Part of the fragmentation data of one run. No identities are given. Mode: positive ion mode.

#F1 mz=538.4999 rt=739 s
[201.0476,49]
[244.8862,42]
[361.9434,44]
[377.4631,39]
[395.4864,39]
[408.2543,51]
[413.7898,41]
[424.4797,100]
[430.0047,42]
[432.7951,39]
[437.9264,40]
[441.4599,40]
[451.4908,41]
[452.0026,49]
[480.4839,44]
[480.9633,60]
[482.1154,50]
[534.0035,56]

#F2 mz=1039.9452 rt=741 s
[339.2112,13]
[477.7983,14]
[596.3613,12]
[781.5504,12]
[789.9901,17]
[835.4854,12]
[897.9439,13]
[898.9932,12]
[903.6029,11]
[917.9108,13]
[921.9981,27]
[977.9368,28]
[993.9573,12]
[995.9471,47]
[996.9733,19]
[1021.9279,77]
[1022.9496,21]
[1039.9415,100]

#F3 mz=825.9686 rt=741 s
[233.9315,2]
[248.8988,3]
[445.9742,3]
[474.7157,2]
[521.7044,3]
[542.6672,4]
[546.1890,2]
[596.6714,3]
[628.3932,3]
[641.0710,2]
[693.9545,3]
[714.1397,3]
[726.2558,3]
[747.9633,2]
[822.0120,6]
[823.0089,3]
[824.2604,2]
[825.9689,100]

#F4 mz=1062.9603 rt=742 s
[266.9027,11]
[430.7094,10]
[790.0014,14]
[790.9801,11]
[921.9981,16]
[923.0529,9]
[933.4187,11]
[969.9163,9]
[975.9405,17]
[977.9541,15]
[995.9526,42]
[1005.9595,18]
[1006.9722,18]
[1009.9391,13]
[1021.9262,57]
[1039.9447,100]
[1040.9694,18]
[1057.9407,11]

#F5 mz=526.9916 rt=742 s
[224.8949,23]
[246.9430,26]
[320.8340,56]
[321.7177,27]
[344.7725,31]
[364.7654,26]
[372.7096,23]
[404.4877,48]
[408.4276,31]
[417.2915,28]
[422.2630,35]
[424.4762,100]
[435.7590,34]
[439.1963,24]
[455.7039,38]
[468.2690,31]
[480.4641,30]
[488.1890,39]

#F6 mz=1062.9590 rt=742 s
[214.9139,11]
[247.9308,10]
[313.8955,14]
[811.5497,15]
[921.9905,18]
[975.9722,12]
[977.9594,34]
[978.9558,10]
[995.9595,31]
[996.0419,13]
[1005.9583,16]
[1006.0885,11]
[1021.9391,100]
[1022.0998,16]
[1037.9468,22]
[1039.9382,68]
[1040.9454,30]
[1058.9254,10]

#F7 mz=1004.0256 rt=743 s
[320.8367,5]
[425.7433,6]
[441.8107,7]
[499.2174,7]
[546.5034,6]
[622.0202,5]
[747.1451,6]
[758.5770,7]
[783.2052,9]
[789.9828,10]
[801.8510,6]
[808.0137,6]
[817.2013,9]
[826.1072,7]
[855.9316,8]
[922.0050,16]
[943.9902,100]
[944.9852,18]

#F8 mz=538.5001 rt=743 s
[209.9657,65]
[254.1617,65]
[258.8258,79]
[309.0090,81]
[340.0022,71]
[364.9632,65]
[368.7732,83]
[384.4708,80]
[390.8266,66]
[402.2046,76]
[429.9497,67]
[430.6855,64]
[451.4960,75]
[470.9809,69]
[475.1099,96]
[480.4856,100]
[497.1119,81]
[498.5385,82]

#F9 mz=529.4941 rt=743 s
[250.9422,29]
[329.8855,31]
[338.8366,35]
[377.4662,29]
[386.4742,66]
[390.7329,31]
[391.9026,44]
[395.4775,100]
[424.4758,85]
[432.6924,29]
[433.4768,34]
[438.8732,38]
[442.4819,42]
[451.4913,51]
[453.9480,31]
[480.4798,59]
[489.9855,35]
[507.4926,46]

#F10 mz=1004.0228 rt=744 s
[226.9020,9]
[455.2724,8]
[484.6893,8]
[703.6245,7]
[708.5317,12]
[771.2427,8]
[780.6061,14]
[802.5401,7]
[835.6918,9]
[839.6115,7]
[843.8225,7]
[922.0038,29]
[923.0344,14]
[943.9924,100]
[944.0778,7]
[945.0020,25]
[948.7866,7]
[959.3021,8]

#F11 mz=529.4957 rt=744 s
[192.9116,62]
[245.2272,59]
[299.0432,65]
[312.9623,55]
[386.9787,65]
[388.1294,49]
[395.4764,70]
[409.8516,47]
[424.4705,74]
[424.7284,55]
[430.7026,64]
[442.4937,100]
[442.7873,51]
[451.4786,65]
[463.5047,80]
[480.4813,98]
[489.4879,77]
[508.1248,54]

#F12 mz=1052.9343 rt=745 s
[285.0841,19]
[425.8990,18]
[791.0143,32]
[808.0379,24]
[819.3767,23]
[922.0268,35]
[949.2161,19]
[995.9321,18]
[1005.9965,22]
[1011.9150,55]
[1012.8826,35]
[1013.9083,48]
[1029.9160,100]
[1031.9440,18]
[1039.8771,18]
[1047.9286,61]
[1048.9065,22]
[1049.9138,65]

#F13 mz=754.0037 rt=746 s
[264.0614,2]
[286.8676,2]
[319.0187,3]
[335.9173,2]
[391.1328,2]
[510.2444,4]
[538.7062,3]
[550.7022,2]
[558.7031,2]
[579.7122,3]
[579.9446,3]
[587.8713,2]
[603.3934,2]
[639.2491,2]
[711.9589,100]
[712.9633,19]
[713.9548,43]
[714.9847,2]

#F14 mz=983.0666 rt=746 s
[220.9943,11]
[246.8695,9]
[417.8228,6]
[436.8116,9]
[526.5034,8]
[588.9566,6]
[734.0773,7]
[805.5728,6]
[806.3259,7]
[808.4528,8]
[915.9080,6]
[922.0040,100]
[923.0157,36]
[924.0444,8]
[927.5482,6]
[932.9654,7]
[943.9969,7]
[944.4287,6]

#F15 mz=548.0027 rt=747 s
[300.9451,75]
[342.9599,63]
[371.1950,63]
[375.9998,65]
[376.4566,90]
[384.4590,72]
[385.9987,69]
[386.9904,71]
[422.4562,72]
[425.0050,67]
[437.2373,70]
[437.4332,82]
[450.4974,70]
[453.9482,87]
[454.9287,71]
[543.9481,75]
[544.6234,71]
[545.9666,100]

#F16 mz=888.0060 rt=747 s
[360.3367,11]
[364.4019,15]
[377.9541,10]
[476.9580,6]
[496.9741,5]
[585.7131,8]
[648.6432,6]
[671.6118,5]
[689.1725,13]
[705.2257,10]
[717.9070,7]
[725.8383,6]
[730.5057,5]
[752.5679,7]
[816.6235,6]
[832.4658,5]
[843.9852,100]
[844.9930,12]

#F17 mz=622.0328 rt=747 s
[191.9835,11]
[233.8574,14]
[290.0039,11]
[357.7581,11]
[386.7730,14]
[402.9989,18]
[446.3618,16]
[456.9910,12]
[475.9934,15]
[505.6604,18]
[522.8836,11]
[534.9660,11]
[537.6337,15]
[541.9899,14]
[543.1454,16]
[551.6814,13]
[602.0470,14]
[622.0261,100]

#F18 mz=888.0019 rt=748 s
[240.1035,7]
[517.8383,5]
[526.8251,8]
[527.9467,5]
[601.2357,9]
[630.1999,7]
[652.0482,7]
[664.5859,11]
[717.8653,9]
[728.7930,6]
[750.3516,8]
[826.9529,6]
[835.7739,7]
[843.8787,6]
[843.9824,100]
[844.9852,13]
[845.0793,6]
[846.0416,7]

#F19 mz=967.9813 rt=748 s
[291.9172,10]
[329.8657,10]
[365.8317,7]
[431.9710,6]
[480.4647,6]
[681.0547,7]
[700.3438,8]
[750.6097,6]
[780.9003,6]
[798.8220,7]
[804.8303,7]
[844.9644,7]
[922.0063,100]
[922.1443,11]
[922.9975,12]
[925.9239,13]
[949.9894,8]
[951.5354,9]

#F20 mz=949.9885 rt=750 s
[489.4787,11]
[490.4920,13]
[497.5439,14]
[564.7221,10]
[622.0421,9]
[761.2464,12]
[792.4836,11]
[828.2462,14]
[842.6956,12]
[857.4542,13]
[902.0014,12]
[921.9951,100]
[923.0042,9]
[940.9852,41]
[941.4925,17]
[942.4771,10]
[945.9995,29]
[947.0015,17]

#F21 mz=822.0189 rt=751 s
[462.8505,10]
[464.9016,7]
[504.7429,7]
[520.7358,6]
[560.4611,10]
[563.9645,11]
[617.7631,13]
[628.6485,10]
[669.0284,7]
[680.5860,6]
[683.1653,15]
[693.9532,8]
[730.5877,10]
[735.9954,9]
[788.7622,7]
[789.9982,8]
[818.1495,7]
[822.0170,100]

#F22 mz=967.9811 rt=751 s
[258.9480,9]
[347.0593,8]
[427.3101,11]
[455.7726,17]
[478.9514,11]
[510.5028,8]
[573.6905,14]
[648.6384,13]
[781.5455,8]
[854.3752,13]
[870.3716,10]
[880.3890,8]
[908.6148,9]
[922.0040,100]
[922.9993,45]
[925.9327,18]
[941.4938,10]
[949.4991,13]

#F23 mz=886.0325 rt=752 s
[348.3926,9]
[404.8636,9]
[466.7658,6]
[488.7181,7]
[490.8899,7]
[535.7173,9]
[565.3318,12]
[603.8005,8]
[625.2456,9]
[648.8026,7]
[662.8022,6]
[690.6161,6]
[704.5478,7]
[711.9643,7]
[761.1642,7]
[798.9110,7]
[843.9791,100]
[844.9869,12]

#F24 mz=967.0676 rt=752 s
[319.2025,9]
[350.8942,8]
[397.4084,14]
[442.4880,10]
[509.9931,8]
[532.2990,11]
[716.8121,6]
[763.5792,8]
[770.4339,9]
[790.0162,19]
[845.5043,6]
[871.1384,7]
[882.0337,8]
[902.0115,12]
[922.0131,100]
[923.0046,14]
[925.9906,8]
[950.5038,9]

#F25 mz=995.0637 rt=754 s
[267.0671,9]
[273.0024,7]
[423.3831,15]
[454.4660,11]
[548.9207,8]
[578.6168,7]
[609.0027,7]
[664.9516,10]
[698.0203,7]
[723.6382,8]
[730.3666,14]
[758.9727,8]
[764.8768,14]
[860.6870,8]
[898.3881,8]
[904.6335,7]
[922.0101,100]
[923.0225,42]

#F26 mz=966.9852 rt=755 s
[185.0353,10]
[459.4026,7]
[464.5251,15]
[470.9151,9]
[677.9747,8]
[709.8142,7]
[742.7417,10]
[762.1407,10]
[803.6995,8]
[884.5605,7]
[893.8156,9]
[922.0129,100]
[923.1216,8]
[948.9431,8]
[949.4781,10]
[950.0901,11]
[950.9998,12]
[951.4702,11]

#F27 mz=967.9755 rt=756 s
[398.3024,11]
[464.8282,12]
[516.6770,12]
[518.2761,11]
[519.4937,11]
[534.7979,16]
[677.9731,11]
[724.6549,10]
[729.1708,11]
[750.9515,11]
[787.7582,11]
[815.5940,10]
[858.8522,12]
[869.6135,11]
[922.0107,100]
[923.0031,32]
[923.0731,11]
[949.9654,24]

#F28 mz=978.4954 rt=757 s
[388.9680,12]
[398.8697,13]
[458.5194,13]
[563.8777,14]
[566.5538,9]
[638.4357,9]
[649.4934,10]
[650.2361,9]
[654.6988,11]
[690.4365,18]
[785.7393,9]
[797.0593,15]
[805.5439,11]
[815.7824,11]
[885.0090,11]
[921.7374,9]
[922.0099,100]
[950.4719,13]

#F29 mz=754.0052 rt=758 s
[261.9099,2]
[275.0338,2]
[344.9356,3]
[345.9413,4]
[364.9345,4]
[502.9709,3]
[518.9232,3]
[562.7574,4]
[579.9406,4]
[580.9357,3]
[584.8069,3]
[624.7884,2]
[707.9933,5]
[711.9585,100]
[712.9683,16]
[713.6207,3]
[713.9523,35]
[714.9539,7]

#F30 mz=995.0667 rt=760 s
[379.9083,7]
[451.9587,13]
[510.7271,9]
[519.5007,10]
[654.8394,7]
[689.3244,7]
[724.7994,8]
[767.0680,6]
[783.8628,7]
[808.0040,14]
[838.6844,7]
[879.9288,9]
[922.0078,100]
[923.0059,13]
[923.0943,6]
[924.0320,8]
[933.9344,7]
[955.9840,9]

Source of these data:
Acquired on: maXis
Run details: method: C18 reversed phase, ESI, maXis Q-TOF; run type: blank
Data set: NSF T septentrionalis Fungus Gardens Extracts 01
